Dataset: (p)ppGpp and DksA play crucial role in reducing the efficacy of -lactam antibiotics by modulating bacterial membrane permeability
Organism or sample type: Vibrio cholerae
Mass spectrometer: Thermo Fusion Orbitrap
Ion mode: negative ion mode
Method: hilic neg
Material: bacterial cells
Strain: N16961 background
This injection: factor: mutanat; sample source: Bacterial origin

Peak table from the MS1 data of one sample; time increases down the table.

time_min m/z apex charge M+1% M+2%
1.47 109.0406 9.9e3 - - -
1.47 288.1568 8.2e3 - - -
1.47 88.0038 7.7e3 - - -
1.47 170.9700 6.8e3 - - -
1.47 231.9818 6.7e3 - - -
1.47 121.9439 6.6e3 - - -
1.47 344.2193 6.4e3 - - -
1.47 240.7983 6.4e3 - - -
1.47 95.0249 5.5e3 - - -
1.47 406.9495 5.3e3 - - -
1.50 118.9181 2.7e4 - - -
1.50 340.1264 2.3e4 - - -
1.50 294.1210 1.8e4 - - -
1.50 247.9558 1.4e4 - - -
1.50 300.8693 1.3e4 - - -
1.50 257.0781 1.2e4 - - -
1.50 227.0050 8.4e3 - - -
1.50 268.7933 7.8e3 - - -
1.50 273.9789 7.4e3 - - -
1.50 306.1592 7.3e3 - - -
1.50 310.8982 6.7e3 - - -
1.50 104.9537 6.6e3 - - -
1.50 316.7283 6.5e3 - - -
1.50 356.7415 6.4e3 - - -
1.50 240.9523 6.3e3 - - -
1.50 96.0089 6.2e3 - - -
1.50 114.0195 6.0e3 - - -
1.50 388.8176 4.8e3 - - -
1.53 317.0992 3.5e4 - - -
1.53 138.0559 2.1e4 - - -
1.53 87.0450 1.9e4 - - -
1.53 303.0836 1.5e4 - - -
1.53 382.8864 8.1e3 - - -
1.53 91.0300 7.4e3 - - -
1.53 190.8611 6.9e3 - - -
1.53 380.8895 6.5e3 - - -
1.53 163.8973 5.4e3 - - -
1.56 259.8163 5.1e4 - - -
1.56 484.5567 4.6e4 - - -
1.56 96.9696 3.9e4 - - -
1.56 466.5853 3.0e4 - - -
1.56 119.9468 2.7e4 - - -
1.56 464.5880 2.5e4 - - -
1.56 390.6554 2.5e4 - - -
1.56 630.4249 2.3e4 - - -
1.56 540.5181 2.2e4 - - -
1.56 538.5207 1.9e4 - - -
1.56 468.5826 1.9e4 - - -
1.56 542.5153 1.9e4 - - -
1.56 201.8021 1.8e4 - - -
1.56 98.9667 1.8e4 - - -
1.56 690.3808 1.6e4 - - -
1.56 614.4506 1.5e4 - - -
1.56 708.3518 1.4e4 - - -
1.56 616.4480 1.4e4 - - -
1.56 320.0737 1.3e4 - - -
1.56 394.6503 1.3e4 - - -
1.56 628.4276 1.3e4 - - -
1.56 688.3839 1.2e4 - - -
1.56 241.0830 1.2e4 - - -
1.56 692.3780 1.1e4 - - -
1.56 118.9267 1.0e4 - - -
1.56 618.4453 9.4e3 - - -
1.56 213.8799 9.1e3 - - -
1.56 300.7491 9.1e3 - - -
1.56 612.4543 8.9e3 - - -
1.56 157.8625 8.6e3 - - -
1.56 686.3868 7.5e3 - - -
1.56 988.1078 6.9e3 - - -
1.56 782.2849 6.5e3 - - -
1.56 159.0298 5.9e3 - - -
1.59 480.5622 4.8e4 - - -
1.59 318.7202 4.2e4 - - -
1.59 332.0592 3.9e4 - - -
1.59 410.6241 3.7e4 - - -
1.59 314.7260 3.7e4 - - -
1.59 137.8917 3.7e4 - - -
1.59 166.8350 3.5e4 - - -
1.59 186.8285 3.2e4 - - -
1.59 556.4920 3.2e4 - - -
1.59 240.7933 3.0e4 - - -
1.59 242.7903 3.0e4 - - -
1.59 241.1195 3.0e4 - - -
1.59 404.6324 2.9e4 - - -
1.59 117.9285 2.8e4 - - -
1.59 558.4895 2.6e4 - - -
1.59 554.4948 2.6e4 - - -
1.59 262.7589 2.4e4 - - -
1.59 392.6528 2.3e4 - - -
1.59 486.5541 2.0e4 - - -
1.59 478.5648 2.0e4 - - -
1.59 632.4220 1.7e4 - - -
1.59 320.7174 1.7e4 - - -
1.59 338.6890 1.7e4 - - -
1.59 560.4867 1.7e4 - - -
1.59 706.3548 1.6e4 - - -
1.59 704.3575 1.5e4 - - -
1.59 244.7875 1.4e4 - - -
1.59 114.9339 1.3e4 - - -
1.59 168.8575 1.3e4 - - -
1.59 273.1458 1.3e4 - - -
1.59 702.3600 1.1e4 - - -
1.59 412.6213 1.1e4 - - -
1.59 94.9806 1.0e4 - - -
1.59 130.9572 9.5e3 - - -
1.59 363.0491 9.4e3 - - -
1.59 245.0604 9.4e3 - - -
1.59 138.8899 9.2e3 - - -
1.59 634.4196 9.1e3 - - -
1.59 192.0336 8.8e3 - - -
1.59 780.2870 8.6e3 - - -
1.59 330.2037 8.5e3 - - -
1.59 552.4978 8.3e3 - - -
1.59 301.1043 8.0e3 - - -
1.59 248.9734 7.6e3 - - -
1.59 181.0506 7.5e3 - - -
1.59 177.0404 7.4e3 - - -
1.59 182.0458 7.3e3 - - -
1.59 778.2901 7.0e3 - - -
1.59 710.3492 7.0e3 - - -
1.59 346.9284 6.1e3 - - -
1.59 208.0615 5.0e3 - - -
1.62 132.9000 4.5e4 - - -
1.62 170.9968 4.0e4 - - -
1.62 208.9346 3.3e4 - - -
1.62 222.9681 3.1e4 - - -
1.62 166.8346 3.1e4 - - -
1.62 128.8920 2.9e4 - - -
1.62 130.8890 2.9e4 - - -
1.62 166.9837 2.2e4 - - -
1.62 100.9335 2.1e4 - - -
1.62 96.9219 2.0e4 - - -
1.62 136.8928 1.9e4 - - -
1.62 161.8422 1.5e4 - - -
1.62 160.8435 1.5e4 - - -
1.62 144.9233 1.5e4 - - -
1.62 231.0446 1.4e4 - - -
1.62 158.8466 1.4e4 - - -
1.62 334.0562 1.3e4 - - -
1.62 168.8319 1.3e4 - - -
1.62 166.8605 1.2e4 - - -
1.62 221.9706 1.0e4 - - -
1.62 215.0231 9.2e3 - - -
1.62 336.1699 9.1e3 - - -
1.62 294.1794 8.0e3 - - -
1.62 483.2731 7.1e3 - - -
1.62 159.8450 6.8e3 - - -
1.65 146.8666 4.4e4 - - -
1.65 144.8696 3.8e4 - - -
1.65 210.9316 1.6e4 - - -
1.65 148.8637 1.3e4 - - -
1.65 300.1931 1.3e4 - - -
1.65 237.8349 1.1e4 - - -
1.65 114.8940 1.0e4 - - -
1.65 312.1722 9.8e3 - - -
1.65 116.0715 9.3e3 - - -
1.65 102.0195 7.7e3 - - -
1.65 295.0163 5.7e3 - - -
1.67 202.9605 9.9e3 - - -
1.67 230.1592 9.7e3 - - -
1.67 126.0171 7.3e3 - - -
1.70 134.8648 9.1e3 - - -
1.70 159.9391 8.6e3 - - -
1.70 144.8785 4.8e3 - - -
1.73 701.6440 1.4e4 - - -
1.73 108.0215 6.3e3 - - -
1.73 173.0042 6.3e3 - - -
1.73 176.8433 6.1e3 - - -
1.76 146.9965 4.2e4 - - -
1.76 112.0168 2.2e4 - - -
1.76 202.0277 1.4e4 - - -
1.76 986.3248 8.9e3 - - -
1.76 880.3187 7.9e3 - - -
1.76 100.0039 5.0e3 - - -
1.79 148.9936 1.3e4 - - -
1.79 184.0195 8.9e3 - - -
1.82 182.0225 2.9e4 - - -
1.82 845.6487 1.7e4 - - -
1.82 700.9781 1.4e4 - - -
1.82 844.2374 9.5e3 2 101 -
1.82 951.2417 9.4e3 - - -
1.82 111.0055 7.2e3 - - -
1.85 265.0413 2.3e4 - - -
1.85 843.6513 1.9e4 - - -
1.85 505.9673 1.3e4 - - -
1.85 949.7451 1.2e4 - - -
1.85 848.4712 1.0e4 1 65 -
1.85 943.3475 1.0e4 - - -
1.85 665.6429 9.5e3 - - -
1.85 985.6590 9.2e3 - - -
1.85 504.6358 8.3e3 - - -
1.85 986.9896 7.9e3 - - -
1.88 308.2364 2.1e4 - - -
1.88 702.3098 1.4e4 - - -
1.88 218.9026 1.3e4 - - -
1.88 769.3322 9.8e3 - - -
1.88 875.7622 7.9e3 - - -
1.88 506.6331 7.7e3 - - -
1.91 871.3450 1.7e4 - - -
1.91 984.9959 1.0e4 - - -
1.91 947.2514 9.0e3 - - -
1.91 948.7464 9.0e3 2 133 -
1.91 326.1879 9.0e3 - - -
1.91 836.2595 8.6e3 - - -
1.94 844.9829 1.6e4 - - -
1.94 931.2613 1.2e4 - - -
1.94 412.2189 9.1e3 - - -
1.94 950.7436 8.1e3 - - -
1.94 178.8429 7.7e3 - - -
1.97 943.5141 3.1e4 2 154 -
1.97 481.9887 2.5e4 - - -
1.97 732.0000 2.4e4 - - -
1.97 872.0106 2.0e4 - - -
1.97 786.3347 1.9e4 - - -
1.97 640.3327 1.6e4 - - -
1.97 161.9051 1.5e4 - - -
1.97 944.6790 1.4e4 - - -
1.97 890.0113 1.4e4 2 121 -
1.97 947.5079 1.4e4 - - -
1.97 804.6683 1.3e4 - - -
1.97 768.6674 1.3e4 - - -
1.97 841.2423 1.0e4 - - -
1.97 870.6795 1.0e4 - - -
1.97 458.9956 9.5e3 - - -
1.97 622.6652 8.8e3 - - -
1.97 542.4948 8.5e3 - - -
2.00 365.2466 4.4e4 - - -
2.00 945.0117 4.2e4 - - -
2.00 981.3457 3.3e4 - - -
2.00 982.0116 2.8e4 - - -
2.00 640.9982 1.8e4 - - -
2.00 803.3369 1.8e4 - - -
2.00 925.6797 1.7e4 - - -
2.00 840.5031 1.6e4 - - -
2.00 820.3386 1.6e4 - - -
2.00 838.2565 1.5e4 - - -
2.00 842.9850 1.5e4 - - -
2.00 836.3427 1.5e4 - - -
2.00 876.2607 1.4e4 2 73 -
2.00 587.9952 1.3e4 - - -
2.00 984.0082 1.3e4 - - -
2.00 932.7597 1.2e4 - - -
2.00 643.6613 1.2e4 - - -
2.00 749.0021 1.0e4 - - -
2.00 604.3318 8.9e3 - - -
2.00 451.1712 8.8e3 - - -
2.00 507.2987 7.4e3 - - -
2.03 982.6772 2.2e4 - - -
2.03 642.3299 1.8e4 - - -
2.03 874.6736 1.7e4 - - -
2.03 802.0054 1.7e4 - - -
2.03 983.3429 1.6e4 - - -
2.03 929.7646 1.5e4 2 68 -
2.03 804.0023 1.4e4 - - -
2.03 980.3477 1.3e4 - - -
2.03 702.9753 1.2e4 - - -
2.03 950.2441 1.2e4 - - -
2.03 878.2588 1.2e4 2 101 -
2.03 588.6607 1.1e4 - - -
2.03 893.0074 1.0e4 - - -
2.03 747.0052 8.3e3 - - -
2.03 929.6731 8.0e3 - - -
2.03 483.3201 7.9e3 - - -
2.03 606.9944 7.8e3 - - -
2.03 674.3375 7.2e3 - - -
2.06 658.6664 3.3e4 - - -
2.06 659.9978 2.7e4 - - -
2.06 676.9996 2.6e4 - - -
2.06 873.3421 2.4e4 - - -
2.06 435.4895 2.3e4 - - -
2.06 678.9967 2.2e4 - - -
2.06 553.3253 2.1e4 - - -
2.06 785.6692 2.1e4 - - -
2.06 427.6541 2.1e4 - - -
2.06 384.4834 1.8e4 - - -
2.06 479.3260 1.6e4 - - -
2.06 426.9884 1.6e4 - - -
2.06 926.3455 1.5e4 - - -
2.06 948.0078 1.5e4 - - -
2.06 492.4869 1.5e4 - - -
2.06 928.3415 1.4e4 - - -
2.06 587.3294 1.3e4 - - -
2.06 944.2628 1.3e4 2 87 -
2.06 925.0143 1.3e4 - - -
2.06 277.4782 1.2e4 - - -
2.06 332.4785 1.1e4 - - -
2.06 764.0070 1.1e4 - - -
2.06 519.9869 1.0e4 - - -
2.06 190.0370 9.3e3 - - -
2.06 408.6550 9.3e3 - - -
2.06 747.6708 8.8e3 - - -
2.06 680.3281 8.0e3 - - -
2.09 330.4815 5.0e4 - - -
2.09 499.6565 5.0e4 - - -
2.09 356.9831 4.8e4 - - -
2.09 407.9892 4.6e4 - - -
2.09 106.9226 4.6e4 - - -
2.09 693.3361 4.5e4 1 22 -
2.09 303.9798 4.5e4 - - -
2.09 248.9795 4.4e4 - - -
2.09 82.9717 4.4e4 - - -
2.09 108.9196 4.4e4 - - -
2.09 127.9432 4.2e4 - - -
2.09 460.9926 4.1e4 - - -
2.09 945.5109 4.1e4 2 105 -
2.09 944.5123 4.0e4 - - -
2.09 354.9861 4.0e4 - - -
2.09 515.9929 4.0e4 1 43 96
2.09 785.0034 4.0e4 - - -
2.09 96.9874 3.8e4 - - -
2.09 659.3321 3.8e4 - - -
2.09 697.3302 3.5e4 - - -
2.09 497.6595 3.5e4 - - -
2.09 355.9845 3.3e4 - - -
2.09 660.6633 3.3e4 - - -
2.09 783.6721 3.2e4 - - -
2.09 766.6697 3.1e4 - - -
2.09 834.6789 3.1e4 3 103 -
2.09 331.4800 3.0e4 - - -
2.09 839.5044 3.0e4 - - -
2.09 551.9941 3.0e4 - - -
2.09 408.9877 2.9e4 3 46 -
2.09 677.6655 2.9e4 - - -
2.09 658.0006 2.9e4 - - -
2.09 783.0062 2.9e4 1 44 -
2.09 250.9766 2.8e4 - - -
2.09 784.3375 2.8e4 - - -
2.09 500.9880 2.8e4 - - -
2.09 480.6574 2.7e4 - - -
2.09 481.3231 2.7e4 - - -
2.09 840.6695 2.7e4 - - -
2.09 461.9911 2.7e4 3 47 -
2.09 835.5105 2.6e4 - - -
2.09 490.4897 2.5e4 - - -
2.09 246.9824 2.5e4 - - -
2.09 768.0014 2.5e4 - - -
2.09 436.4880 2.4e4 - - -
2.09 489.4913 2.4e4 - - -
2.09 437.4865 2.4e4 - - -
2.09 496.9938 2.4e4 - - -
2.09 782.3408 2.3e4 - - -
2.09 834.0127 2.3e4 2 63 -
2.09 841.3354 2.3e4 - - -
2.09 641.6642 2.3e4 - - -
2.09 479.9917 2.2e4 - - -
2.09 764.6732 2.2e4 - - -
2.09 302.9813 2.2e4 - - -
2.09 767.3355 2.2e4 - - -
2.09 731.3340 2.2e4 - - -
2.09 697.9958 2.1e4 - - -
2.09 942.0161 2.1e4 2 120 -
2.09 91.9665 2.1e4 - - -
2.09 552.6596 2.1e4 - - -
2.09 382.4862 2.1e4 - - -
2.09 800.6737 2.1e4 - - -
2.09 463.6552 2.0e4 - - -
2.09 299.9857 2.0e4 - - -
2.09 383.4847 2.0e4 - - -
2.09 488.4928 1.9e4 - - -
2.09 444.6561 1.9e4 - - -
2.09 842.0009 1.9e4 - - -
2.09 445.3219 1.9e4 - - -
2.09 977.3519 1.9e4 - - -
2.09 836.7588 1.9e4 2 80 -
2.09 551.3285 1.8e4 - - -
2.09 605.6629 1.8e4 - - -
2.09 276.4797 1.8e4 - - -
2.09 781.6747 1.8e4 - - -
2.09 891.5097 1.8e4 - - -
2.09 802.6714 1.8e4 - - -
2.09 606.3285 1.8e4 - - -
2.09 381.4875 1.8e4 - - -
2.09 661.3290 1.8e4 - - -
2.09 675.0026 1.7e4 - - -
2.09 353.9875 1.7e4 - - -
2.09 748.3352 1.7e4 - - -
2.09 553.9913 1.7e4 - - -
2.09 305.9769 1.7e4 - - -
2.09 838.7550 1.7e4 2 77 -
2.09 358.9802 1.7e4 - - -
2.09 927.6766 1.6e4 - - -
2.09 482.6544 1.6e4 - - -
2.09 438.4848 1.6e4 - - -
2.09 838.3400 1.6e4 - - -
2.09 466.9836 1.6e4 - - -
2.09 623.9963 1.6e4 - - -
2.09 698.6617 1.6e4 - - -
2.09 927.0107 1.5e4 - - -
2.09 550.6629 1.5e4 - - -
2.09 844.3175 1.5e4 - - -
2.09 642.9955 1.5e4 - - -
2.09 434.4910 1.5e4 - - -
2.09 496.3282 1.5e4 - - -
2.09 163.9021 1.5e4 - - -
2.09 146.9669 1.5e4 - - -
2.09 732.6652 1.4e4 - - -
2.09 464.3209 1.4e4 - - -
2.09 426.3226 1.4e4 - - -
2.09 800.0076 1.4e4 - - -
2.09 443.9905 1.4e4 - - -
